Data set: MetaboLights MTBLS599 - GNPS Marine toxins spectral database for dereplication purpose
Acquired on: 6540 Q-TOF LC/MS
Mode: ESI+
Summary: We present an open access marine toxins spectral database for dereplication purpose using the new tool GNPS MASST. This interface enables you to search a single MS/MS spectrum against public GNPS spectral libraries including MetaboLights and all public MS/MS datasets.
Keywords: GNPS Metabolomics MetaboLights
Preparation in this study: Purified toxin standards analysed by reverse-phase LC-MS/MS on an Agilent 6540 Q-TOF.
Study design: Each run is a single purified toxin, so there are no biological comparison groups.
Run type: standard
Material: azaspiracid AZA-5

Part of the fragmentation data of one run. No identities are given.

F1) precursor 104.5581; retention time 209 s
62.923(1000)
64.921(421)
65.032(98)
67.048(225)
69.063(161)
70.059(93)
71.042(94)
73.022(135)
77.031(313)
79.047(220)
80.044(85)
81.062(197)
83.041(68)
84.951(66)
87.035(105)
89.051(284)
90.967(84)
91.045(217)
93.059(91)
95.076(103)
98.973(69)
99.036(62)

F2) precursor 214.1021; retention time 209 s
62.928(1000)
64.927(413)
65.038(85)
67.054(224)
69.068(89)
71.049(95)
73.028(83)
77.038(274)
79.054(194)
80.051(76)
81.070(197)
87.044(99)
89.060(268)
90.977(110)
91.054(151)
93.068(118)
95.086(94)
105.069(105)
107.084(77)
123.080(129)
123.116(77)
133.084(82)

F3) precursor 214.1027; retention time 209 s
62.929(1000)
64.927(437)
65.038(93)
67.054(271)
69.070(141)
71.050(90)
72.937(97)
77.038(274)
79.054(193)
80.053(88)
81.070(205)
87.043(136)
89.059(263)
90.977(95)
91.054(251)
93.069(92)
95.084(109)
97.064(89)
98.983(85)
105.071(122)
107.084(87)
123.079(98)

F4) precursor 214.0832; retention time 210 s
62.923(1000)
64.920(504)
65.032(155)
67.047(266)
69.063(106)
70.059(102)
71.042(133)
72.930(94)
73.021(146)
77.031(362)
79.047(212)
81.062(192)
87.035(86)
89.050(256)
91.046(290)
93.048(83)
93.060(127)
95.077(128)
105.059(116)
115.044(87)
121.086(89)
133.073(100)

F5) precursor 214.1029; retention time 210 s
62.929(1000)
64.927(432)
65.038(162)
67.054(213)
69.070(91)
70.066(90)
71.048(108)
73.028(106)
77.038(296)
79.053(132)
81.069(172)
87.043(111)
89.059(264)
90.976(82)
91.054(135)
93.069(109)
94.064(86)
95.084(101)
97.063(66)
105.068(82)
109.099(91)
123.081(114)

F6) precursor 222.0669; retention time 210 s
62.922(1000)
64.921(426)
65.031(145)
67.047(235)
69.062(109)
70.058(90)
71.042(121)
73.021(100)
77.031(340)
79.046(238)
80.044(97)
81.061(122)
87.035(146)
89.050(239)
90.967(103)
91.045(257)
97.056(108)
98.974(112)
101.050(89)
105.058(93)
107.074(111)
123.068(112)

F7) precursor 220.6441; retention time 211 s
62.922(1000)
64.920(364)
65.032(117)
67.047(162)
69.063(82)
70.058(75)
71.042(116)
73.021(85)
77.031(323)
79.046(221)
80.045(75)
81.061(153)
87.035(89)
89.051(274)
90.967(157)
91.045(201)
93.060(110)
95.075(85)
102.080(76)
105.058(93)
123.067(105)
133.073(83)

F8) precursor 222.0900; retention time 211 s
62.929(1000)
64.927(406)
65.039(88)
67.054(186)
69.033(88)
69.069(125)
71.049(101)
73.027(104)
77.038(326)
79.054(233)
81.069(210)
87.043(136)
89.059(220)
90.976(78)
91.054(208)
93.069(132)
95.085(86)
98.983(120)
101.059(75)
109.065(81)
109.100(78)
133.099(75)

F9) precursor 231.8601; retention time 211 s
62.929(1000)
64.926(506)
67.054(282)
69.033(88)
70.065(107)
71.048(115)
73.027(104)
77.038(347)
79.054(197)
80.052(122)
81.069(166)
87.043(161)
89.059(382)
90.976(116)
91.053(209)
93.069(104)
95.085(100)
105.070(114)
107.084(91)
115.053(81)
119.086(89)
123.081(102)

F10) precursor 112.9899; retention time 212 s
62.922(1000)
64.921(500)
65.031(119)
67.047(235)
69.062(93)
71.042(181)
71.078(83)
73.021(143)
77.031(335)
79.047(265)
80.045(108)
81.062(216)
83.077(92)
87.035(164)
89.051(298)
90.968(105)
91.046(190)
95.076(156)
97.055(104)
98.974(99)
102.081(96)
105.060(102)

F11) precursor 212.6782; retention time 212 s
62.929(1000)
64.927(485)
65.038(119)
67.054(323)
69.070(88)
71.049(130)
72.936(76)
77.038(364)
79.054(146)
80.050(77)
81.070(159)
87.043(177)
89.060(324)
90.976(108)
91.054(229)
93.070(79)
95.086(79)
98.983(122)
105.068(86)
119.085(95)
123.080(133)
133.085(72)

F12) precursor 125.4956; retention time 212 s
62.929(1000)
64.927(433)
65.038(131)
67.055(204)
69.069(159)
70.065(112)
71.049(167)
73.028(155)
77.038(312)
79.054(198)
80.055(109)
81.070(234)
87.044(163)
89.059(183)
90.975(124)
91.053(206)
93.069(111)
95.085(111)
98.983(121)
105.069(86)
109.101(80)
123.080(120)

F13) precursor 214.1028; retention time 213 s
62.929(1000)
64.927(393)
65.038(77)
67.054(183)
69.070(86)
70.066(82)
71.048(89)
73.029(115)
77.038(383)
79.054(170)
80.050(107)
81.069(210)
87.044(136)
89.059(246)
90.976(105)
91.053(199)
93.069(111)
95.084(142)
98.984(85)
105.069(114)
123.080(80)
133.086(85)

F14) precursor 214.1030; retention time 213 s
62.928(1000)
64.927(456)
67.054(203)
69.069(95)
70.065(96)
71.049(83)
73.028(83)
77.038(352)
79.053(172)
80.051(84)
81.069(154)
87.044(176)
89.059(224)
90.976(89)
91.054(248)
93.069(116)
95.085(109)
98.983(122)
102.091(83)
105.069(130)
123.080(120)
133.085(98)

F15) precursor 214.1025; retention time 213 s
62.929(1000)
64.927(446)
65.039(78)
67.054(166)
69.070(96)
71.049(108)
73.029(89)
77.038(258)
79.054(163)
80.054(86)
81.069(140)
87.043(79)
89.059(168)
91.053(205)
93.070(99)
95.085(96)
105.069(125)
109.099(79)
115.052(93)
119.084(76)
123.080(81)
133.085(72)

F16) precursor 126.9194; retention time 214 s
62.928(1000)
64.927(451)
65.038(123)
67.054(173)
69.034(78)
69.069(138)
71.049(123)
73.027(81)
77.038(315)
79.053(212)
81.069(251)
84.081(103)
87.044(132)
89.059(266)
90.975(109)
91.054(187)
93.069(111)
95.084(104)
97.063(86)
98.983(121)
105.068(108)
123.080(79)

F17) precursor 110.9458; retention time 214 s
62.929(1000)
64.927(397)
65.039(97)
67.054(221)
69.070(133)
70.065(107)
71.048(98)
72.936(61)
73.028(91)
77.038(275)
79.054(151)
81.070(115)
83.049(69)
87.044(107)
89.059(247)
90.976(75)
91.053(203)
93.069(109)
95.085(104)
98.983(88)
101.059(71)
107.051(63)

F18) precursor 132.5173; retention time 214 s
62.929(1000)
64.926(390)
65.038(64)
67.054(199)
69.070(110)
71.049(165)
73.028(131)
77.038(244)
79.054(232)
80.051(72)
81.069(158)
84.080(67)
87.044(174)
89.059(247)
90.977(97)
91.053(221)
93.069(102)
95.084(134)
97.064(58)
98.983(87)
105.069(68)
123.080(80)

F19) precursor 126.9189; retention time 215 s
62.929(1000)
64.927(477)
65.038(123)
67.054(204)
69.069(128)
71.049(116)
73.028(123)
77.038(306)
79.054(205)
80.050(86)
81.069(165)
87.043(135)
89.059(309)
90.976(104)
91.054(212)
93.069(108)
94.065(73)
95.085(113)
98.983(91)
105.069(104)
107.084(95)
123.079(110)

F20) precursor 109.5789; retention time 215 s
62.929(1000)
64.927(452)
65.038(124)
67.054(195)
68.050(80)
69.069(122)
70.065(119)
71.049(136)
73.028(75)
77.038(334)
79.054(186)
81.070(170)
87.043(130)
89.059(260)
90.976(96)
91.054(209)
93.069(106)
94.063(66)
95.084(100)
98.983(77)
99.042(74)
105.069(88)

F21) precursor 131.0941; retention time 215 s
62.929(1000)
64.927(376)
65.038(118)
67.054(179)
69.070(133)
70.065(117)
71.049(87)
73.028(136)
77.038(260)
79.054(213)
81.069(172)
87.043(114)
89.059(224)
90.977(101)
91.053(170)
93.069(103)
95.085(125)
97.063(79)
98.983(80)
105.069(127)
107.048(69)
123.080(134)

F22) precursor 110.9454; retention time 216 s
62.929(1000)
64.927(431)
65.038(110)
67.054(217)
69.033(78)
69.069(94)
70.065(119)
71.048(157)
73.028(125)
77.038(310)
79.054(170)
80.053(80)
81.070(220)
84.081(77)
87.043(123)
89.059(293)
90.976(88)
91.054(205)
93.070(86)
95.085(89)
105.069(97)
107.085(90)

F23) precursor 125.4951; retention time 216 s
62.929(1000)
64.927(345)
65.038(72)
67.053(206)
69.070(106)
70.065(124)
71.049(146)
73.028(117)
77.039(242)
79.054(197)
81.069(192)
83.049(73)
87.043(149)
89.059(229)
90.976(89)
91.053(253)
93.068(81)
95.084(94)
105.070(79)
107.084(78)
123.079(107)
123.117(79)

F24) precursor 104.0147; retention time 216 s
62.928(1000)
64.927(439)
65.038(88)
67.054(203)
69.069(102)
70.065(90)
71.048(117)
73.028(119)
77.038(335)
79.054(165)
80.053(78)
81.069(117)
83.048(64)
87.044(168)
89.059(264)
90.976(73)
91.054(155)
93.068(124)
95.085(97)
97.064(65)
98.983(102)
102.091(72)

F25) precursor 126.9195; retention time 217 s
62.929(1000)
64.927(453)
65.038(150)
67.054(181)
69.069(148)
70.064(131)
71.048(122)
73.028(83)
77.038(215)
79.054(235)
80.050(85)
81.069(192)
87.044(82)
89.059(344)
91.054(191)
93.069(126)
95.085(112)
98.983(80)
105.069(115)
107.085(133)
115.053(100)
123.080(112)

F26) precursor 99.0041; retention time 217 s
62.929(1000)
64.927(366)
65.038(106)
67.054(288)
69.069(114)
70.065(98)
71.049(89)
73.028(149)
77.038(368)
79.054(220)
80.054(88)
81.069(199)
82.064(70)
83.085(58)
84.080(78)
87.044(186)
89.059(258)
90.976(66)
91.053(182)
93.069(125)
95.084(114)
97.065(60)

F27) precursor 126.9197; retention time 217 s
62.929(1000)
64.927(362)
65.038(122)
67.054(198)
69.069(107)
70.065(102)
71.048(115)
73.028(135)
77.038(264)
79.054(193)
80.052(94)
81.069(142)
83.084(68)
87.043(121)
89.059(285)
90.976(94)
91.054(209)
93.069(73)
95.085(81)
105.069(99)
107.084(76)
123.079(88)

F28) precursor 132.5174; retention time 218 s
62.928(1000)
64.927(406)
65.038(80)
67.053(239)
69.070(147)
70.065(122)
71.049(115)
72.937(66)
73.028(81)
77.038(281)
79.054(182)
80.053(120)
81.069(173)
83.085(70)
87.044(207)
89.059(281)
90.976(122)
91.054(214)
93.069(142)
95.084(119)
105.070(101)
123.080(97)

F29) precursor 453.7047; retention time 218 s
62.928(1000)
64.927(449)
65.038(114)
67.053(213)
69.069(113)
70.065(130)
73.028(90)
77.038(327)
79.054(230)
81.069(200)
84.080(86)
87.043(123)
89.059(303)
91.054(181)
93.070(122)
94.065(108)
95.085(123)
105.069(100)
107.085(77)
109.100(77)
123.079(92)
133.086(76)

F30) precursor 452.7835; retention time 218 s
62.929(1000)
64.927(440)
65.038(140)
67.054(277)
69.034(81)
69.070(77)
70.065(81)
71.049(150)
73.028(116)
77.038(337)
79.054(193)
81.069(198)
87.043(180)
89.059(280)
90.977(101)
91.054(192)
93.069(141)
95.085(81)
97.065(77)
105.069(105)
123.079(83)
133.084(99)

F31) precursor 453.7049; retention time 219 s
62.929(1000)
64.927(374)
65.038(76)
67.054(108)
69.069(109)
70.064(82)
71.049(84)
73.029(100)
77.039(275)
79.054(234)
80.050(81)
81.070(172)
83.085(67)
87.044(219)
89.060(280)
90.976(114)
91.054(255)
93.069(126)
95.085(91)
105.069(80)
123.079(79)
133.086(74)

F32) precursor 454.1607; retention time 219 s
62.922(1000)
64.921(334)
65.032(106)
67.047(193)
69.063(96)
70.058(92)
71.041(89)
73.021(93)
77.030(224)
79.046(192)
80.044(68)
81.062(143)
87.035(143)
89.050(236)
90.967(91)
91.044(180)
93.060(90)
94.055(64)
95.076(114)
105.059(67)
115.041(69)
133.072(92)

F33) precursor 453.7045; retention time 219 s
62.929(1000)
64.927(366)
65.038(176)
67.054(151)
69.070(117)
70.065(133)
71.049(98)
73.028(159)
77.038(226)
79.054(165)
81.070(148)
83.085(61)
84.080(70)
87.044(142)
89.059(290)
90.976(81)
91.054(196)
93.068(137)
95.085(97)
105.069(95)
123.080(110)
133.088(87)

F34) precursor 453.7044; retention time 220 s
62.929(1000)
64.927(475)
65.038(102)
67.054(225)
69.070(146)
70.064(141)
71.049(86)
73.028(111)
77.038(299)
79.054(217)
81.069(148)
83.048(73)
84.079(75)
87.043(153)
89.060(331)
90.976(88)
91.054(176)
93.069(87)
105.070(84)
107.084(89)
133.086(128)
190.910(80)

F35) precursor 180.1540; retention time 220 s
62.929(1000)
64.927(489)
65.038(110)
67.053(236)
69.070(153)
70.064(135)
71.049(97)
73.028(122)
77.038(249)
79.054(244)
80.051(110)
81.069(137)
84.081(88)
87.043(128)
89.059(307)
90.976(97)
91.054(244)
93.069(120)
95.085(103)
97.065(103)
115.053(98)
123.079(125)

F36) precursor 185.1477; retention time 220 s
62.929(1000)
64.927(424)
65.038(98)
67.054(205)
69.069(96)
70.065(144)
71.050(132)
73.028(98)
77.038(271)
79.053(233)
81.069(192)
87.044(136)
89.059(284)
90.976(126)
91.054(204)
93.070(114)
95.084(98)
105.068(106)
107.084(71)
119.084(82)
123.082(73)
133.086(79)

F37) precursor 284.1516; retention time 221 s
62.929(1000)
64.927(371)
65.038(126)
67.054(151)
69.070(107)
71.048(100)
73.028(122)
77.038(262)
79.054(201)
81.069(142)
84.080(95)
87.043(185)
89.059(329)
90.976(93)
91.053(208)
93.069(126)
95.085(83)
97.065(93)
105.069(100)
121.100(96)
123.079(115)
133.085(95)

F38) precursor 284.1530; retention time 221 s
62.929(1000)
64.926(436)
65.038(91)
67.054(170)
69.070(86)
70.065(108)
71.048(165)
73.028(118)
77.038(265)
79.054(139)
81.069(221)
87.043(176)
89.059(268)
90.977(130)
91.054(219)
93.069(99)
95.085(118)
102.091(75)
105.070(128)
107.084(93)
123.081(97)
133.085(86)

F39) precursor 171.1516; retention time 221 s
62.929(1000)
64.927(352)
65.038(118)
67.053(269)
69.070(86)
70.065(196)
71.049(120)
73.028(130)
73.064(106)
77.038(256)
79.053(240)
81.070(150)
84.080(83)
87.043(168)
89.060(274)
90.976(103)
91.054(189)
93.069(132)
95.084(152)
105.070(93)
107.085(92)
133.087(82)

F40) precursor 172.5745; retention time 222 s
62.929(1000)
64.927(443)
65.038(167)
67.054(190)
69.069(117)
70.065(126)
71.049(107)
73.028(100)
77.038(199)
79.054(193)
80.053(95)
81.070(215)
87.044(157)
89.060(314)
91.054(189)
93.069(178)
95.085(96)
99.044(79)
105.069(123)
109.064(82)
123.079(117)
133.089(109)

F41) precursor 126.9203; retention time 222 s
62.929(1000)
64.927(383)
65.039(113)
67.053(263)
69.070(103)
70.064(113)
71.048(76)
72.937(85)
73.029(125)
77.038(303)
79.054(165)
80.054(99)
81.070(213)
87.043(218)
89.060(306)
90.975(120)
91.054(177)
93.070(136)
95.085(100)
98.983(111)
105.068(141)
123.080(93)

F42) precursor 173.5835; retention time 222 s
62.929(1000)
64.927(333)
65.039(96)
67.053(229)
69.070(148)
70.065(111)
71.049(89)
73.028(85)
77.038(241)
79.054(200)
80.053(99)
81.069(147)
84.080(73)
87.044(159)
89.059(358)
90.976(114)
91.054(221)
93.068(79)
95.084(94)
101.058(77)
105.069(107)
123.079(86)

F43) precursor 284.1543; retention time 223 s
62.929(1000)
64.927(448)
65.038(122)
67.054(253)
69.070(156)
70.065(152)
71.048(104)
73.028(164)
77.038(295)
79.054(203)
80.052(91)
81.069(216)
87.043(138)
89.059(347)
90.976(136)
91.054(219)
93.070(132)
95.086(124)
98.984(92)
105.069(101)
107.085(84)
133.084(86)

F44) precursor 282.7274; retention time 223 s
62.929(1000)
64.927(440)
65.038(85)
67.053(228)
69.070(119)
70.064(146)
71.050(75)
73.028(227)
73.065(110)
77.038(264)
79.053(182)
81.070(218)
87.044(239)
89.059(311)
90.976(129)
91.054(221)
93.068(126)
95.084(124)
98.984(87)
105.069(114)
123.081(93)
133.086(103)

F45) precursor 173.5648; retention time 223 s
62.922(1000)
64.920(394)
65.032(104)
67.048(160)
70.058(94)
71.042(142)
71.079(90)
73.021(109)
77.031(224)
79.046(171)
80.043(99)
81.061(153)
84.073(79)
87.035(179)
89.051(328)
90.967(102)
91.045(204)
93.060(109)
95.076(80)
98.973(94)
105.059(96)
133.072(112)

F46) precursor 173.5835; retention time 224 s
62.929(1000)
64.927(501)
65.038(172)
67.054(274)
69.069(99)
70.065(163)
71.049(112)
73.028(138)
73.065(89)
77.038(307)
79.054(208)
81.070(179)
83.085(99)
84.080(117)
87.044(133)
89.059(413)
91.054(223)
93.068(115)
101.060(91)
107.085(88)
123.080(139)
133.084(105)

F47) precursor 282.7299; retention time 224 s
62.929(1000)
64.927(544)
65.038(110)
67.054(164)
69.070(144)
70.065(143)
71.049(151)
73.028(147)
73.064(80)
77.038(312)
79.054(207)
81.069(186)
87.043(172)
89.059(403)
91.054(213)
93.068(135)
95.084(135)
98.984(118)
99.043(83)
105.070(188)
119.085(97)
133.085(118)

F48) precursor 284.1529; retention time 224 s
62.929(1000)
64.927(412)
65.038(127)
67.054(224)
69.070(144)
70.065(156)
71.049(150)
73.028(155)
77.038(296)
79.054(204)
80.053(133)
81.069(158)
87.043(162)
89.060(322)
90.976(125)
91.054(214)
93.070(136)
95.085(101)
101.060(101)
105.070(134)
123.079(105)
133.086(139)

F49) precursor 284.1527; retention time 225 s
62.929(1000)
64.927(447)
65.039(91)
67.054(233)
69.070(109)
70.065(182)
73.028(135)
77.039(266)
79.054(182)
81.070(198)
84.080(98)
87.044(196)
89.059(321)
90.976(141)
91.054(289)
93.069(84)
95.085(133)
97.064(95)
105.070(120)
107.085(109)
133.085(103)
282.222(81)

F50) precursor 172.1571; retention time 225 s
62.929(1000)
64.926(356)
65.038(99)
67.054(243)
69.069(103)
70.065(163)
73.028(96)
73.064(78)
77.038(309)
79.054(166)
80.053(88)
81.069(144)
84.081(83)
87.043(127)
89.059(281)
90.977(85)
91.054(245)
93.068(104)
95.086(102)
105.069(75)
123.079(76)
133.084(95)

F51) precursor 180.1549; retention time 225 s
62.929(1000)
64.927(478)
65.039(116)
67.054(148)
69.070(119)
70.065(196)
71.048(106)
73.028(121)
73.065(86)
77.038(313)
79.054(165)
80.053(83)
81.070(200)
83.085(78)
84.081(85)
87.044(159)
89.059(408)
90.976(105)
91.053(220)
93.069(107)
97.064(77)
105.069(109)

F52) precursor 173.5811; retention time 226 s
62.929(1000)
64.926(427)
65.039(137)
67.054(228)
69.069(105)
70.064(171)
71.048(102)
73.028(118)
73.065(119)
77.038(287)
79.054(155)
81.069(168)
87.044(145)
89.060(417)
90.975(86)
91.054(173)
93.069(140)
95.085(112)
98.984(90)
105.069(135)
123.080(93)
133.085(107)

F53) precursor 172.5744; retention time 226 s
62.929(1000)
64.927(476)
65.039(78)
67.054(246)
69.069(108)
70.065(169)
71.049(118)
73.028(198)
77.038(318)
79.054(185)
81.070(222)
83.085(77)
87.044(177)
89.059(333)
90.976(91)
91.054(239)
93.070(126)
95.084(119)
98.983(129)
105.069(140)
119.084(121)
133.084(107)

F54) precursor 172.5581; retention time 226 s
62.923(1000)
64.921(450)
65.033(125)
67.048(224)
69.063(149)
70.059(188)
71.042(98)
73.021(137)
73.058(104)
77.031(347)
79.046(215)
81.061(156)
87.035(219)
89.051(384)
90.967(103)
91.045(305)
93.060(150)
95.076(129)
98.974(126)
105.058(156)
123.068(93)
133.074(135)

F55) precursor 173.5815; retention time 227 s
62.929(1000)
64.927(420)
65.038(144)
67.054(163)
69.070(83)
70.065(212)
71.049(122)
73.028(94)
73.065(93)
77.038(266)
79.054(149)
81.070(169)
87.044(170)
89.059(422)
90.976(82)
91.054(188)
93.068(110)
95.085(85)
105.068(94)
119.085(79)
133.087(96)
133.099(78)

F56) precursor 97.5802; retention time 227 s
62.929(1000)
64.927(389)
65.038(71)
67.054(172)
68.051(54)
69.069(122)
70.065(130)
71.086(60)
73.028(124)
73.064(80)
77.038(302)
79.053(123)
80.051(69)
81.069(138)
87.044(175)
88.075(57)
89.059(354)
90.976(84)
91.053(182)
93.069(90)
94.064(81)
95.085(114)

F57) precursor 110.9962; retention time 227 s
62.929(1000)
64.927(425)
65.038(141)
67.054(193)
69.070(139)
70.065(192)
71.049(120)
72.937(79)
73.028(142)
73.065(78)
77.039(290)
79.054(176)
80.051(117)
81.070(160)
87.043(136)
88.076(77)
89.059(339)
90.976(78)
91.054(207)
93.069(153)
95.085(155)
105.068(152)

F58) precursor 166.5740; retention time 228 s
62.929(1000)
64.927(511)
65.038(109)
67.054(250)
69.069(159)
70.065(194)
71.048(87)
73.028(194)
73.064(85)
77.038(260)
79.054(258)
80.051(172)
81.069(129)
83.084(85)
87.044(159)
89.059(393)
91.054(241)
93.069(139)
102.068(98)
105.070(118)
119.086(86)
133.086(121)

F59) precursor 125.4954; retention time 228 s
62.929(1000)
64.927(493)
65.038(147)
67.054(181)
69.069(109)
70.064(172)
71.049(137)
73.028(187)
77.038(239)
79.054(208)
80.052(112)
81.070(189)
87.043(135)
89.059(382)
90.976(107)
91.053(239)
93.069(136)
95.085(115)
98.983(93)
105.068(183)
115.053(100)
123.080(93)

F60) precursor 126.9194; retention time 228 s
62.929(1000)
64.927(329)
65.038(85)
67.054(218)
69.070(120)
70.064(112)
71.048(102)
73.028(124)
77.038(240)
79.054(134)
80.055(103)
81.070(146)
83.085(73)
87.043(144)
89.059(308)
91.054(219)
93.056(63)
93.068(106)
95.085(105)
98.984(63)
102.066(63)
105.069(94)
